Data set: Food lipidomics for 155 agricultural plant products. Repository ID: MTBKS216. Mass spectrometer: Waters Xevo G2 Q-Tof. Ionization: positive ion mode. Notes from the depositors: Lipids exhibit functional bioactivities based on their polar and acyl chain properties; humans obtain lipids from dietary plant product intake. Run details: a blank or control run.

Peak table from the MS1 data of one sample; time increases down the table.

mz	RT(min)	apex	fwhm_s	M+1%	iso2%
400.342	3.49	2.6e2	2	-	-
111.090	3.49	2.0e2	2	-	-
339.348	3.50	3.2e2	2	-	-
199.175	3.50	5.2e2	4	-	-
209.088	3.50	4.9e2	2	-	-
183.154	3.50	3.1e2	3	-	-
158.157	3.50	2.0e2	3	-	-
156.110	3.51	2.2e2	2	-	-
183.146	3.52	4.6e2	2	-	-
371.310	3.52	4.0e2	3	-	-
441.302	3.52	5.3e2	3	-	-
217.104	3.52	3.7e2	2	-	-
153.129	3.53	2.4e2	1	-	-
199.171	3.53	2.6e2	3	-	-
301.207	3.54	2.3e2	2	-	-
131.031	3.54	2.1e2	3	-	-
209.072	3.54	3.3e2	2	-	-
183.149	3.54	2.6e2	3	-	-
125.108	3.55	2.4e2	2	-	-
128.106	3.55	4.2e2	1	-	-
169.134	3.56	6.7e2	3	-	-
339.346	3.56	3.7e2	3	-	-
153.128	3.56	2.1e2	1	-	-
151.122	3.56	2.6e2	2	-	-
227.164	3.57	3.1e2	2	-	-
284.294	3.57	2.8e2	2	-	-
209.080	3.57	6.1e2	1	-	-
167.031	3.57	4.7e2	2	-	-
191.070	3.58	2.3e2	2	-	-
197.003	3.58	3.5e2	1	-	-
128.099	3.58	3.4e2	2	-	-
478.391	3.58	2.2e2	1	-	-
207.161	3.59	3.9e2	1	-	-
420.328	3.59	3.6e2	2	-	-
169.128	3.59	2.6e2	2	-	-
259.185	3.59	2.5e2	2	-	-
413.267	3.59	5.0e2	3	-	-
199.165	3.59	4.1e2	4	-	-
450.346	3.59	4.1e2	2	-	-
156.118	3.60	2.9e2	3	-	-
198.164	3.60	2.4e2	3	-	-
301.215	3.61	6.6e2	2	-	-
171.133	3.61	4.1e2	1	-	-
400.350	3.61	2.8e2	3	-	-
279.162	3.62	6.4e2	2	-	-
413.262	3.62	3.4e2	1	-	-
196.997	3.62	2.0e2	4	-	-
393.285	3.62	2.1e2	2	-	-
155.120	3.63	2.2e2	2	-	-
139.121	3.63	2.0e2	2	-	-
450.367	3.64	4.5e2	1	-	-
420.323	3.64	2.1e2	3	-	-
171.148	3.64	5.7e2	2	-	-
114.092	3.64	3.2e2	2	-	-
167.111	3.64	3.2e2	1	-	-
279.159	3.65	4.8e2	2	-	-
251.124	3.65	2.6e2	3	-	-
935.625	3.65	3.4e2	2	-	-
156.109	3.66	2.6e2	1	-	-
151.121	3.66	2.0e2	3	-	-
139.125	3.67	3.1e2	4	-	-
169.134	3.67	4.8e2	4	-	-
427.375	3.67	4.2e2	2	-	-
198.161	3.67	2.4e2	1	-	-
301.218	3.68	5.8e2	1	-	-
219.173	3.68	4.7e2	2	-	-
129.105	3.68	4.4e2	3	-	-
199.168	3.68	4.0e2	3	-	-
371.314	3.68	3.8e2	2	-	-
128.110	3.69	3.8e2	1	-	-
207.155	3.69	2.7e2	1	-	-
342.369	3.70	2.4e2	2	-	-
342.363	3.70	2.1e2	3	-	-
366.370	3.71	3.8e2	2	-	-
399.340	3.71	2.8e2	3	-	-
171.154	3.71	3.1e2	2	-	-
209.083	3.71	2.5e2	7	-	-
251.188	3.71	2.0e2	2	-	-
566.379	3.71	5.3e2	4	-	-
248.162	3.71	4.5e2	3	-	-
413.268	3.71	3.3e2	3	39	-
371.318	3.73	3.3e2	2	-	-
217.108	3.73	3.0e2	1	-	-
436.349	3.73	2.0e2	3	-	-
301.215	3.74	3.3e2	2	-	-
207.162	3.75	4.1e2	4	-	-
271.280	3.76	3.3e2	2	-	-
139.125	3.76	3.1e2	3	-	-
209.081	3.76	2.7e2	3	-	-
183.146	3.76	4.9e2	2	-	-
237.188	3.76	2.5e2	2	-	-
151.124	3.76	2.2e2	4	-	-
279.158	3.77	6.1e2	12	-	-
199.167	3.77	4.6e2	2	-	-
297.243	3.78	2.7e2	1	-	-
472.438	3.79	5.9e2	3	-	-
203.131	3.79	3.7e2	2	-	-
167.039	3.79	3.5e2	3	-	-
473.426	3.79	2.5e2	2	-	-
177.055	3.79	2.4e2	3	-	-
